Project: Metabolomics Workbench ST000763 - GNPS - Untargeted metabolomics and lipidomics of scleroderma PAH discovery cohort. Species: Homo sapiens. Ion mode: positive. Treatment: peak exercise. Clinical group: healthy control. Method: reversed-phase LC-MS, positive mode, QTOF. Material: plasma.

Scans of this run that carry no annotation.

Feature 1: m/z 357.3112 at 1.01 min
large [> 25 %]: 357.3094 59.0629 340.1728 284.1144
small [≤ 25 %]: 228.0502 227.0453 283.1054 88.1115 119.0823 283.1218 340.2564 339.2366 100.1115 270.1466 129.0675 322.2470 340.3658 340.2929

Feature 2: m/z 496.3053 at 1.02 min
large [> 25 %]: 496.3050 397.2004 263.1273 100.1131
small [≤ 25 %]: 119.0857 83.0872 479.3579 135.0802 129.0549 55.0576 197.1884 184.0737 283.1740 494.7159 461.3607

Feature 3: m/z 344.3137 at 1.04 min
large [> 25 %]: 327.0783 327.0076
small [≤ 25 %]: 344.3166 174.9896 250.9990 98.9844 327.2029 215.0258 157.0998 309.2313 309.2782 153.0664 233.0364 326.2451 295.2272 251.0408 145.0984 159.1158

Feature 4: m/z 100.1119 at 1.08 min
large [> 25 %]: 55.0576 83.0875 100.1140
small [≤ 25 %]: 53.0423 54.8909

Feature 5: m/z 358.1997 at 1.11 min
large [> 25 %]: 341.0939 256.9641 358.1995
small [≤ 25 %]: 313.1392 149.0214 173.1327 265.0649 205.0825 285.1106 91.0560 191.1373 341.2773 59.0626 196.9237 182.0673 98.9740 167.0834 158.1045

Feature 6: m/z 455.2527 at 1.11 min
large [> 25 %]: 455.2512 59.0627
small [≤ 25 %]: 437.3543 419.3562 438.3476 100.1115 391.3627 356.2688

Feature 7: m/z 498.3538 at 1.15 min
large [> 25 %]: 399.2492 100.1121 498.3528
small [≤ 25 %]: 299.1636 101.1154 199.0691 265.1310 398.2074 481.3606 399.2008 283.1735 455.2272 372.9726 119.0853 397.1945 102.1255 83.0881 263.1251

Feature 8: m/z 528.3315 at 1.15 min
large [> 25 %]: 511.3953 528.3270 493.3868 475.3741
small [≤ 25 %]: 387.2485 133.0856 457.3696 177.1046 119.0851 415.2008 351.2542 371.2262 100.1103 387.2703 349.3105 405.3700 457.3515 439.3583

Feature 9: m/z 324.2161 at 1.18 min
large [> 25 %]: 324.2114 279.1586 149.0220 279.0946
small [≤ 25 %]: 223.1036 307.2278 205.0874 282.1855 195.1095 237.1640 201.0417 100.1147 282.1681 181.0611 223.0511 95.0883 165.1038 282.1419

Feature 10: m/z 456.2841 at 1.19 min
large [> 25 %]: 456.2784
small [≤ 25 %]: 156.1376 59.0625 397.2047 439.3425 88.1132 398.2472 100.1137 421.3465 263.1268 279.2309 119.0858 155.0953 439.2455 60.0663 60.0847 375.3199 217.2047

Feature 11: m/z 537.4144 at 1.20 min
large [> 25 %]: 520.2377 502.3897 519.3994 450.1455 501.3989 520.3987 519.3764
small [≤ 25 %]: 477.3413 394.0875 519.3497 105.0723 393.0771 282.0559 100.1140 520.4165 333.2335 106.0746 466.3661

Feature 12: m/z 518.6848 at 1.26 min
large [> 25 %]: 455.1827 456.2040 184.0724
small [≤ 25 %]: 502.3347 501.3758 86.0946 319.1990 258.1087 501.4066 500.3706 415.2216 473.1891 100.1104 100.1184 500.3090 488.2660 465.2956 88.0784

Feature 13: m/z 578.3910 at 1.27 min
large [> 25 %]: 520.3386
small [≤ 25 %]: 184.0730 578.3909 502.3277 104.1076

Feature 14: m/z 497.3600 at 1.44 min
large [> 25 %]: 184.0728 185.0757
small [≤ 25 %]: 479.3312 124.9993 86.0971 100.1120 314.2771

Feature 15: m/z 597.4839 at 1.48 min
large [> 25 %]: 597.4819
small [≤ 25 %]: 59.0629 496.3386 184.0721 498.3419 497.3383 535.2880 104.1048 579.4698 497.3566 537.3685 431.1890 478.3275 240.1120 535.3267 498.2988 482.7322 100.1145

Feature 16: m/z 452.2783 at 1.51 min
large [> 25 %]: 100.1132 452.2775 389.3410
small [≤ 25 %]: 417.3326 399.3200 435.3346 239.1475 353.3112 83.0872 371.3258 157.0996 277.2169 434.3666 435.1619 399.3540 435.3588 145.1006 416.3354

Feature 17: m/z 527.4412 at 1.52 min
large [> 25 %]: 527.4393
small [≤ 25 %]: 59.0628 510.3177 455.1838 184.0731 104.1086 502.3444 486.2961 386.2792 492.3618 478.3375 510.3796 510.4052 509.3821 497.7428 86.0971 319.1940 468.2796

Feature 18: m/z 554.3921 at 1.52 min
large [> 25 %]: 496.3388
small [≤ 25 %]: 184.0728 554.3921 478.3278 104.1076

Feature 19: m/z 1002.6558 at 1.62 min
large [> 25 %]: 1002.6556
small [≤ 25 %]: 991.6700 496.3390 518.3208 534.2963 754.9865 510.3542

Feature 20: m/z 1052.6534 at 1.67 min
large [> 25 %]: 1052.6429 496.3387
small [≤ 25 %]: 518.3218 544.3372 534.3010 519.3177 1021.6227 459.2425 1017.6853 993.6749 522.3527 485.2556 1039.6946 104.1064 184.0704 520.3386 560.3026 497.3416

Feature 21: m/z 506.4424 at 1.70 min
large [> 25 %]: 506.4400
small [≤ 25 %]: 100.1120 461.1858 239.1507 433.1551 407.3321 83.0872 504.8202 446.1945 405.1263 471.3449 55.0561

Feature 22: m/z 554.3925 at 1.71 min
large [> 25 %]: 496.3397
small [≤ 25 %]: 554.3929 184.0726 478.3285 104.1081

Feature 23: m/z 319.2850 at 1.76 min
large [> 25 %]: 236.1508 272.1297 259.0111 151.1001 236.1790 162.1355 147.0490
small [≤ 25 %]: 84.0861 81.0709 277.1597 100.1143 95.0853

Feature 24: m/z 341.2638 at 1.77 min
large [> 25 %]: 341.2659
small [≤ 25 %]: 281.1815 265.0604 263.2430 152.0576 255.1936 165.0718 324.1782 323.2962 258.9702 100.1114 91.0569 127.0847 83.0880 254.1808 229.0476 228.0910 182.0687

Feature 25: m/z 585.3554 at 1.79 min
large [> 25 %]: 585.3578
small [≤ 25 %]: 59.0621 550.4515 171.1495 361.2341 485.2631 343.1954 392.3615 568.4822 532.4556 486.2740 251.1983 510.3687 567.4647 532.4294 525.1689 280.2263 190.1727

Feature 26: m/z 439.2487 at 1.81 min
large [> 25 %]: 319.1951 439.2502
small [≤ 25 %]: 379.2183 263.1301 135.0800 207.1014 133.0630 159.1162 404.3169 305.1705 119.0865 161.1289 199.1133 320.2031 107.0861 157.0995 101.0236 129.0553

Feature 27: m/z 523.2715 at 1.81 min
large [> 25 %]: 184.0733 505.3488 185.0763
small [≤ 25 %]: 104.1075 124.9993 105.1109 340.2930 86.0974 521.6972 446.2740 258.1115

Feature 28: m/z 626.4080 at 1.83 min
large [> 25 %]: 626.4008 113.0959 544.3393
small [≤ 25 %]: 485.2650 514.3157 566.3076 100.1128 463.2224 591.4628 212.1983 609.4610 293.2074 514.2947 415.2180 95.0868 527.3013 415.2527 346.0203

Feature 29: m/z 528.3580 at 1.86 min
large [> 25 %]: 528.3611 469.2896
small [≤ 25 %]: 329.2059 328.2039 511.4093 487.1987 327.2039 133.0855 177.1127 89.0587 339.2887 425.2690 59.0639 104.1048 134.0890 135.0880 511.3600 161.0197

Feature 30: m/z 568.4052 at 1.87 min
large [> 25 %]: 510.3550
small [≤ 25 %]: 568.4058 184.0723 492.3421 104.1076 100.1127

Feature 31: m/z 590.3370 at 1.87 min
large [> 25 %]: 435.1694 590.3370
small [≤ 25 %]: 491.2318 229.0023 100.1131 183.0410 379.1067 165.0316 147.0182 417.1560 184.0710

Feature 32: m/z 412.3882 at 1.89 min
large [> 25 %]: 100.1126 412.3880 59.0636
small [≤ 25 %]: 325.2898 83.0888 377.3082 313.2200 88.1133 55.0579 395.3426 377.2544 395.2430 395.3917 83.0824 57.0702 180.1714 55.0653

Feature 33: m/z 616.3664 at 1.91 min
large [> 25 %]: 616.3604
small [≤ 25 %]: 417.2581 517.2586 416.2575 557.1615 100.1131 415.2529 599.4589 133.0854 119.0850 177.1130 89.0607 134.0895 498.1471 221.1387 263.1229 614.5270 397.1612

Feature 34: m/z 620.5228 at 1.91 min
large [> 25 %]: 465.1799 620.5199
small [≤ 25 %]: 521.2385 259.0130 100.1135 184.0734 560.3024 213.0514 521.4141 503.4081 504.2715 457.1978 533.2858 409.1239 560.3700 104.1071 445.1962

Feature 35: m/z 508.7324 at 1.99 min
large [> 25 %]: 100.1139 491.2255 435.1583 88.1139
small [≤ 25 %]: 184.0747 104.1057 478.8138 379.1026 378.0910 453.1308 472.4272 434.1525 409.3353 83.0883 321.0247 148.0254 124.9960 434.1656

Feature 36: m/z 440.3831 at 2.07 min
large [> 25 %]: 440.3812 423.3600 241.1533 240.1524
small [≤ 25 %]: 239.1494 133.0847 405.3373 89.0613 134.0895 387.3256 135.0893 90.0662 178.1124 177.1139 179.1202 100.1132 152.0984 422.3470

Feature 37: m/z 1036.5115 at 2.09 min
large [> 25 %]: 531.2734 548.2999 1036.5085
small [≤ 25 %]: 397.2005 119.0850 411.1794 307.1174 506.3612 263.1272 133.0635 489.2133

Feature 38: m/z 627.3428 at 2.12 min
large [> 25 %]: 627.3448 97.0766
small [≤ 25 %]: 139.1218 610.2574 625.3161 610.2833 592.4648 567.2548 567.4070 296.2310 554.2321 219.1743 100.1176 88.0760 59.0676 113.0952 610.3381 567.2406

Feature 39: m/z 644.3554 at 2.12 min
large [> 25 %]: 644.3577 531.2759
small [≤ 25 %]: 459.2753 119.0851 397.1975 411.1848 114.0937 263.1260 584.2877 133.0831 581.5139 133.0611 603.2169 562.3223 557.2808 177.1066 584.3735 435.4037

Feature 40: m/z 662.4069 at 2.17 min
large [> 25 %]: 132.1386 184.0730
small [≤ 25 %]: 645.3639 132.1143 645.3362 115.0879 617.1838 259.1742 531.2797 86.0980 574.4090 149.1028 525.2973 644.4082 602.1621 602.2823 546.3284 542.4590

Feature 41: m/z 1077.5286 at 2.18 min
large [> 25 %]: 589.3244 546.3478 547.3546
small [≤ 25 %]: 1077.5316 547.2655 487.2762 488.2808 590.3180 569.2227 1017.4979 59.0628 531.2679 546.2867

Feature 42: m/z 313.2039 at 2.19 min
large [> 25 %]: 295.1947 149.0233 91.0558
small [≤ 25 %]: 205.0844 313.2016 296.2081 100.1102 295.2918 236.1279 95.0823

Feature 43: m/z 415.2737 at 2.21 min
large [> 25 %]: 295.1944
small [≤ 25 %]: 355.2146 415.2792 355.2498 119.0858 313.2080 296.1988

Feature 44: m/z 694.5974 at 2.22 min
large [> 25 %]: 694.5961
small [≤ 25 %]: 634.4391 574.4173 100.1125 579.5325 573.4141 577.4835 595.4869 559.4692 633.4231 377.1978 83.0869 653.4175 378.1965 184.0737 279.2298 407.2589 633.4515

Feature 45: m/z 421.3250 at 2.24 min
large [> 25 %]: 421.3282
small [≤ 25 %]: 361.2181 403.3271 326.0370 171.1365 325.0435 88.1134 321.1429 172.1404 89.1168 356.0922 279.2178 298.0048 88.0755 403.3586 380.1797 300.9872 260.1617

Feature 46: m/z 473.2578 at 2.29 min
large [> 25 %]: 473.2641
small [≤ 25 %]: 59.0627 295.1963 417.1459 353.1550 390.2194

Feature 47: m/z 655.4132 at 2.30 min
large [> 25 %]: 655.4226
small [≤ 25 %]: 637.3069 59.0630 638.2957 524.3683 125.1060 579.5009 371.1998 619.4598 595.3182 60.0666 593.4257 595.2512 504.2057 403.1972 524.3846 285.1268 546.3326

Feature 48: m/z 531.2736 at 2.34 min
large [> 25 %]: 531.2738 119.0855
small [≤ 25 %]: 133.0645 397.2011 263.1279 411.1795 307.1151 472.3072 235.1471 243.1003 279.1247 380.1947 261.1107 135.0806 471.3090 237.1624 117.0701 157.1004

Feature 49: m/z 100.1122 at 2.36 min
large [> 25 %]: 55.0577 83.0874 100.1141
small [≤ 25 %]: 53.0422

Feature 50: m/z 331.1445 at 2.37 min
large [> 25 %]: 220.1236 331.1449 235.1465
small [≤ 25 %]: 314.1456 205.0968 149.0230 236.1205 98.9839 208.1250 206.0968 91.0554 150.0287 251.1434 225.0685 92.0588 176.9897 281.1098 237.1605

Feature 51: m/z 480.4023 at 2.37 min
large [> 25 %]: 417.3701 445.3673 427.3597
small [≤ 25 %]: 279.2337 100.1103 339.2756 463.3802 372.9727 462.2959 281.0552 393.2229 371.3771 355.0772 463.3575 217.1591 95.0848 209.1498 207.0312

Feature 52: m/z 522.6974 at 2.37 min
large [> 25 %]: 184.0708 504.3476 459.2139 505.4182 504.4251 487.4040 339.2899 88.1130
small [≤ 25 %]: 486.3884 100.1152 104.1086 86.0998 506.3598 468.4028

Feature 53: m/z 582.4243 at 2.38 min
large [> 25 %]: 524.3697
small [≤ 25 %]: 582.4233 184.0729 506.3582 104.1071

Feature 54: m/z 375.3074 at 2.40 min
large [> 25 %]: 357.2993 375.3082
small [≤ 25 %]: 83.0517 119.0728 101.0623 292.1204 95.0891 57.0718 197.1011 340.2516 109.0994

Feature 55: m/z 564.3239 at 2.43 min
large [> 25 %]: 564.3245 235.1469 331.1447
small [≤ 25 %]: 465.2158 547.4361 237.1618 529.4244 223.1478 219.1741 220.1206 313.1375 100.1131 505.2409 505.2695 505.2581 504.2811 281.1094 493.4017

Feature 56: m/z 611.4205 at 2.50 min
large [> 25 %]: 611.4144 524.3666
small [≤ 25 %]: 576.4702 594.4781 558.4492 280.2364 593.4836 219.1765 507.1977 279.2407 184.0700 526.2808 575.4562 279.2249 465.2299 540.4415 404.3679 298.2462

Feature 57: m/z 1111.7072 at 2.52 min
large [> 25 %]: 546.3518
small [≤ 25 %]: 487.2792 475.3701 659.2765 736.4049 737.4038 474.3510 474.3672 660.2746 475.2586 976.4172 475.3438 661.2924 474.2623 473.3604 474.3224 473.2683 475.3890

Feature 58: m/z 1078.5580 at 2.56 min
large [> 25 %]: 531.2722 1078.5648
small [≤ 25 %]: 548.2988 397.1987 119.0850 411.1781 307.1166 263.1265 133.0639

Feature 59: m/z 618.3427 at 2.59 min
large [> 25 %]: 531.2744 88.1132
small [≤ 25 %]: 119.0860 397.2015 88.0767 263.1292 411.1794 133.0645 307.1186 235.1469 340.2495 243.0993 338.2321

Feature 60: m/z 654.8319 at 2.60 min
large [> 25 %]: 637.3041 581.2416 638.3092
small [≤ 25 %]: 525.1802 582.2466 337.0232 393.0862 526.1833 469.1168 654.8317

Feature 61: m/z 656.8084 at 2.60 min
large [> 25 %]: 639.3119 637.3044 583.2502 656.8075 581.2411
small [≤ 25 %]: 654.3314 582.2456 640.3153 527.1880 525.1798 638.3080 526.1860 584.2525 648.2943 337.0248 393.0809 339.0273 394.0868

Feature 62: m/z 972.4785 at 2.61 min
large [> 25 %]: 637.3031 654.3316 972.4800
small [≤ 25 %]: 581.2425 638.3106 525.1791 655.3340

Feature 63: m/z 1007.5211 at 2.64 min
large [> 25 %]: 637.3046 724.3896 947.5128 1007.5121 654.3328
small [≤ 25 %]: 369.2960 370.3002 581.2414 371.3036 659.2778 946.5071 638.3077 737.2944 736.2877 695.3617 945.4916 638.2838 725.3938

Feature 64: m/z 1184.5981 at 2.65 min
large [> 25 %]: 531.2734 1184.5962
small [≤ 25 %]: 637.3058 548.2991 397.2007 654.3292 411.1786 119.0852 307.1172 263.1274 581.2439

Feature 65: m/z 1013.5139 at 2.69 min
large [> 25 %]: 736.4069 953.3027 637.3099 953.3816 893.2696 951.3205 376.3149
small [≤ 25 %]: 630.3719 953.5648 377.3115 638.3019 893.2418 376.3375 332.2114 659.3018 637.2856 377.1964 935.2728

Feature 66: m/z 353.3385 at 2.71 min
large [> 25 %]: 353.3353
small [≤ 25 %]: 270.1099 127.0863 254.1578 252.1348 311.1720 109.1048 295.2195 270.1468 236.2026 84.0828 198.1190 336.2518 151.1465 157.1030 85.0416 97.1045 137.1311

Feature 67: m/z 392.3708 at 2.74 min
large [> 25 %]: 392.3696 149.0236 150.0247
small [≤ 25 %]: 167.0342 309.1908 309.1667 375.3043 84.0847 271.9323 271.9493 100.1150 280.1624 267.1164 255.2289 121.0276 279.1578 151.0960 89.0603

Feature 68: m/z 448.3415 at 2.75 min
large [> 25 %]: 448.3409 100.1139 431.3440
small [≤ 25 %]: 365.2057 365.2422 278.1482 88.1120 406.2242 413.3570 209.1336 349.1810 59.0631

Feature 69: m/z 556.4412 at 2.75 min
large [> 25 %]: 556.4476 539.2534 371.2249
small [≤ 25 %]: 133.0856 159.0789 483.1927 231.0775 177.1068 59.0635 539.2230 539.4178 503.4397 422.1919 539.2909 175.0144 60.0629 395.2773 539.4478

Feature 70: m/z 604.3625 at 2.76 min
large [> 25 %]: 604.3607
small [≤ 25 %]: 74.0985 531.2737 323.2790 119.0858 324.2823 397.2118 544.3896 559.3123 519.4025 324.2706 463.3314 569.4702 263.1230 133.0663 546.3579 411.1709 461.2264

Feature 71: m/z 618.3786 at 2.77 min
large [> 25 %]: 531.2741 88.1134
small [≤ 25 %]: 88.0766 119.0858 397.2018 263.1284 411.1801 133.0645 307.1173 235.1487

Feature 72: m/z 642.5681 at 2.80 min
large [> 25 %]: 642.5652
small [≤ 25 %]: 281.2474 317.2694 263.2361 522.3924 362.2391 579.5018 625.4882 245.2253 299.2623 361.2335 326.3076 179.1810 402.3308 256.2623 625.2884 625.5249 597.5023

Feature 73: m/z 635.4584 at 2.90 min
large [> 25 %]: 635.4555
small [≤ 25 %]: 355.2136 553.2543 59.0626 337.2046 353.2013 617.4554 575.3591 633.4059

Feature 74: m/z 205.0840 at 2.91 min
large [> 25 %]: 118.0892 149.0190 127.9531 103.9748 85.0023 170.1291 103.0063 100.0710
small [≤ 25 %]: 83.0877
